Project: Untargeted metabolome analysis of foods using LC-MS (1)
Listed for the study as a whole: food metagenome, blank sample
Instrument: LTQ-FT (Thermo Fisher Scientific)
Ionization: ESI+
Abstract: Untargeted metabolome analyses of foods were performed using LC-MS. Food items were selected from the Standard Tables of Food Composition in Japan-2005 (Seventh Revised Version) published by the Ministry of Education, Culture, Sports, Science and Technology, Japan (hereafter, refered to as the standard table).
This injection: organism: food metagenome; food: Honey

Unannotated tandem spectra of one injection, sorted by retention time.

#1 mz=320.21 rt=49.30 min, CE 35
strong (>30%): 302.1801 302.8981
medium (5-30%): 271.1780 230.0980 305.6776 284.8519 229.1482 256.8172 253.0045 276.0252 231.1609 207.2263 277.2230 235.2327

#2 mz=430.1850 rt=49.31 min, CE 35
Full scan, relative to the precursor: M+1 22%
strong (>30%): 326.1789 189.9962
medium (5-30%): 298.1722 366.2556 171.9905 384.3096 143.9632 340.2813 278.2030 411.9847 280.2779 296.1497
weak (<5%): 325.1716 327.3014

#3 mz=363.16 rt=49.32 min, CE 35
strong (>30%): 345.0951 326.9495
medium (5-30%): 353.9740 282.2153 285.2832 333.2429 193.0650 314.0830 272.0809
weak (<5%): 357.3072

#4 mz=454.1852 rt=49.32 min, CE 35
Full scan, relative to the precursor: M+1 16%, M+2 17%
strong (>30%): 436.2198
medium (5-30%): 392.1975 418.3887 437.2483 374.2983
weak (<5%): 408.3219

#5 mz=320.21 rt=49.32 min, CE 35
strong (>30%): 302.0701 302.9551 271.1004
medium (5-30%): 256.9147 266.9720 235.2822 285.1352 297.0923 275.0092 284.1099 299.7411 217.1919 203.1120 164.9808

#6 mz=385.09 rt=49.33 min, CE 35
strong (>30%): 367.3288 294.9932 325.0139 366.6854 348.8939 276.9231
medium (5-30%): 339.2866 259.0943 307.0286 284.0920 264.9506 354.9689 326.0665 336.9941

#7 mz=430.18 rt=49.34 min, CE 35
strong (>30%): 326.1652 190.0700
medium (5-30%): 298.2422 366.2581 384.1628 296.2062 340.3403 278.1281 172.0012 144.0061 412.0888 280.2542 250.2538
weak (<5%): 297.1880

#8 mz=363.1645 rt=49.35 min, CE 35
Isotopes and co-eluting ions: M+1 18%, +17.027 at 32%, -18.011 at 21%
strong (>30%): 344.9818 327.1156
weak (<5%): 272.8326

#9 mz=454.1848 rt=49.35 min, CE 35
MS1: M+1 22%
strong (>30%): 436.2252
medium (5-30%): 392.2525 418.2756 408.4855
weak (<5%): 437.3816

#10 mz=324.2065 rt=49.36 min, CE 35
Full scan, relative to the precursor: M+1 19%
strong (>30%): 268.2120

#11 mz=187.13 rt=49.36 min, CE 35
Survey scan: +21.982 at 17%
strong (>30%): 168.9941
medium (5-30%): 151.0860 108.9803 157.0782 159.0122

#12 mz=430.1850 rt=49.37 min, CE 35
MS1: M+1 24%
strong (>30%): 326.1852 190.0744
medium (5-30%): 298.2051 384.2368 366.3443 340.3145 296.1504 144.0469 280.2465 412.2918 172.0014 278.2090 348.2726
weak (<5%): 162.1297

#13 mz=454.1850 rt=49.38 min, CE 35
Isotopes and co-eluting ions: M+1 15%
strong (>30%): 436.3170
medium (5-30%): 392.3454 418.3175 300.0671
weak (<5%): 374.4230 437.3208

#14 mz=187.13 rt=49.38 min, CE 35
strong (>30%): 168.9992
medium (5-30%): 156.9654 108.9988 151.0254 145.9876
weak (<5%): 126.8496

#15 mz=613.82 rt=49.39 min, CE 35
strong (>30%): 595.7996 565.2609 524.2950 595.1578 282.1600 540.5113
medium (5-30%): 577.0797 437.1956 207.1453 311.3703 469.3212 553.9913

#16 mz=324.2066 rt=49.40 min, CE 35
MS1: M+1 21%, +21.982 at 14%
strong (>30%): 268.1245
weak (<5%): 212.1117

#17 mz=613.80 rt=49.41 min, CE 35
strong (>30%): 596.3579 595.3834
medium (5-30%): 578.2473 411.1407 523.8526 465.0140 405.1700 564.1190 544.2256 541.5333 433.2036 468.3684 446.5013 450.0419

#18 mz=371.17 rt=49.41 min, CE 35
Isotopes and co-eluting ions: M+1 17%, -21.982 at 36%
strong (>30%): 353.3013 281.1922
medium (5-30%): 209.1454 311.2403 354.1975 352.4168 362.1013 335.1820 325.1509 327.2231
weak (<5%): 251.0872 341.1870

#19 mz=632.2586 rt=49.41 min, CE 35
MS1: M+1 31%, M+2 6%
strong (>30%): 471.3284 472.3206 470.3391
medium (5-30%): 453.4091 454.4166 616.4249 452.3920

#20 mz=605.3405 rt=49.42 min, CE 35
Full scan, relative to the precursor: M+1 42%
strong (>30%): 587.4537 485.3651 443.3409
medium (5-30%): 569.3460 570.3823 425.3764 543.5710 514.8984 467.2162 561.5357 408.4086 588.5331 242.9260 577.2508

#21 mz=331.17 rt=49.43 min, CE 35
strong (>30%): 313.1192
medium (5-30%): 186.9365 295.1305 168.9722 316.1180 255.0054
weak (<5%): 271.2589 205.0104

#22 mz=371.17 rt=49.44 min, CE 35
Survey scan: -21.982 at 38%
strong (>30%): 353.1965 281.2626 209.0998 311.1510
medium (5-30%): 354.2794 324.9888 326.3224 340.9981
weak (<5%): 313.1387 322.0152 308.1349 239.8630 329.0518

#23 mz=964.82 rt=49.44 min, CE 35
strong (>30%): 937.1115 946.6396 933.4175 858.6222 915.7510 919.5980 874.0491
medium (5-30%): 910.9028 486.4625 755.5296 784.0344 884.1583 790.3693 807.2137

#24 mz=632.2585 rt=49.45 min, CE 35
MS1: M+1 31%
strong (>30%): 472.3923 471.3538
medium (5-30%): 470.4069 454.2971 452.2072 453.3643 616.2565
weak (<5%): 619.7986 508.3726

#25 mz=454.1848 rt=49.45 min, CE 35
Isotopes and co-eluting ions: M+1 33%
strong (>30%): 436.2454 437.2535
medium (5-30%): 392.2821 408.2139 418.2916 393.3211
weak (<5%): 300.1192

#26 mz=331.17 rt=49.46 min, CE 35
strong (>30%): 313.3202 295.1111 168.9982
medium (5-30%): 186.9421 312.6596 285.1752 316.0430 303.2620 109.0200 277.0605 126.8522 174.9061 264.9267
weak (<5%): 271.1139

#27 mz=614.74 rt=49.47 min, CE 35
strong (>30%): 597.4550 596.2890 571.4027 453.4631 468.4276 600.3841 578.2111 593.6834
medium (5-30%): 469.5037 452.4235 593.0046 561.9594 557.3901 237.1564

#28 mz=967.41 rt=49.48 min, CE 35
strong (>30%): 913.4465 855.6713 868.1838 805.7633 842.8809
medium (5-30%): 906.6635 360.0114 785.7390 651.4754 603.5847

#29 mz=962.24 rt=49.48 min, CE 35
strong (>30%): 945.0815
medium (5-30%): 900.3760 943.7014 676.2569 681.5707 345.7469 739.2378 561.2203 747.4034

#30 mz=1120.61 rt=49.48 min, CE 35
strong (>30%): 990.2140 595.2451
medium (5-30%): 1101.8861 1056.9591 879.0090 1102.6316 778.2140 890.2949 686.5207
